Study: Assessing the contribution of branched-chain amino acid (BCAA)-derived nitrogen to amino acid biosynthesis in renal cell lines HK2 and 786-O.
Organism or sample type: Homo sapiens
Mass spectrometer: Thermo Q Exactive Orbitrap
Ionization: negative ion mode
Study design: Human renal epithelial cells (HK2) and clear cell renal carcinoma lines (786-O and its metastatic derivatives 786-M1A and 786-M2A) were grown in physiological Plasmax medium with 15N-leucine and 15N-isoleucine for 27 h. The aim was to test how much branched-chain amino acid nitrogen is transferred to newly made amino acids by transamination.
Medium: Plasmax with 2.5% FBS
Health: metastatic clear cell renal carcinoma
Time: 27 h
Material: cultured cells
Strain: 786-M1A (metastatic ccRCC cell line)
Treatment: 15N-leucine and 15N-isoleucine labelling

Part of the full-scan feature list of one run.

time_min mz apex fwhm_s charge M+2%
5.81 178.815 5.1e5 19 - -
5.81 180.812 2.5e5 18 - -
5.81 138.875 1.7e5 15 - -
5.81 174.030 1.4e5 11 - -
5.81 246.897 8.7e4 10 - -
5.81 124.126 5.0e4 19 - -
5.83 92.928 3.7e5 5 - -
5.83 182.080 2.2e5 10 - -
5.83 180.926 9.5e4 13 - -
5.83 121.944 8.2e4 15 - -
5.83 214.782 7.4e4 13 - -
5.83 286.890 5.7e4 10 - -
5.85 136.877 1.6e5 15 - -
5.85 211.785 1.0e5 12 - -
5.85 216.780 5.5e4 13 - -
5.87 129.092 5.1e5 10 - -
5.87 94.925 3.7e5 6 - -
5.87 123.115 2.3e5 23 - -
5.87 213.783 1.7e5 14 - -
5.87 130.957 1.5e5 5 - -
5.87 215.781 1.1e5 14 - -
5.87 198.892 7.9e4 13 - -
5.87 140.872 5.9e4 15 - -
5.87 139.023 5.8e4 203 - -
5.87 238.884 5.8e4 8 - -
5.87 219.140 5.0e4 47 - -
5.90 119.947 1.9e5 18 - -
5.92 76.970 2.0e5 9 - -
5.92 219.164 8.5e4 64 - -
5.92 94.993 5.6e4 26 - -
5.92 347.877 5.6e4 11 - -
5.94 174.828 1.1e5 38 - -
5.94 230.986 7.4e4 14 - -
5.94 208.923 5.3e4 10 - -
5.96 346.878 2.0e5 15 - -
5.98 154.036 2.5e5 41 - -
5.98 115.053 1.8e5 6 - -
5.98 151.061 1.1e5 19 - -
5.98 365.888 8.7e4 20 - -
5.98 348.875 7.8e4 25 - -
6.00 173.828 5.3e5 31 - -
6.00 129.092 5.2e5 28 - -
6.00 84.009 3.4e5 5 - -
6.00 197.807 2.7e5 10 - -
6.00 195.810 2.1e5 10 - -
6.00 199.804 1.1e5 8 - -
6.00 174.839 9.2e4 13 - -
6.00 232.985 7.3e4 11 - -
6.00 153.868 7.3e4 30 - -
6.00 175.825 5.7e4 25 - -
6.00 250.834 5.0e4 11 - -
6.02 94.925 7.2e5 9 - -
6.02 170.833 4.9e5 43 - -
6.02 417.179 1.7e5 38 - -
6.02 125.900 1.6e5 6 - -
6.02 172.842 9.5e4 21 - -
6.02 227.128 5.8e4 30 - -
6.02 176.825 5.5e4 24 - -
6.04 168.836 2.9e5 43 - -
6.04 161.045 6.6e4 9 - -
6.04 127.026 5.0e4 14 - -
6.06 130.957 6.7e5 19 - -
6.06 84.009 3.0e5 59 - -
6.06 411.088 8.4e4 21 - -
6.06 166.040 5.6e4 13 - -
6.06 155.865 5.5e4 20 - -
6.09 333.011 1.4e5 15 - -
6.09 201.076 6.0e4 15 - -
6.11 76.970 1.9e5 10 - -
6.13 135.894 4.2e5 18 - -
6.13 255.034 3.2e5 20 - -
6.13 112.017 7.4e4 5 - -
6.13 254.038 7.0e4 21 - -
6.15 256.059 4.5e5 41 1 -
6.15 138.860 3.7e5 29 - -
6.15 172.829 2.6e5 44 - -
6.15 96.922 1.9e5 14 - -
6.15 125.900 1.2e5 12 - -
6.15 132.873 5.4e4 5 - -
6.15 149.045 5.0e4 20 - -
6.17 141.923 2.6e5 99 - -
6.17 146.045 6.9e4 11 - -
6.17 114.051 5.9e4 10 - -
6.17 216.087 5.4e4 27 - -
6.17 132.862 5.1e4 24 - -
6.19 115.059 4.8e5 10 - -
6.19 240.064 5.2e4 24 - -
6.21 132.900 2.0e5 49 - -
6.21 118.951 1.0e5 40 - -
6.21 244.118 8.7e4 31 - -
6.21 208.945 7.6e4 6 - -
6.23 189.076 1.0e5 38 - -
6.23 330.155 9.4e4 25 - -
6.23 558.592 8.7e4 30 - -
6.23 114.060 7.5e4 16 - -
6.25 103.999 5.2e5 39 - -
6.25 140.071 8.6e4 40 - -
6.25 397.197 7.0e4 26 - -
6.27 212.023 3.0e5 35 - -
6.27 272.794 2.0e5 34 - -
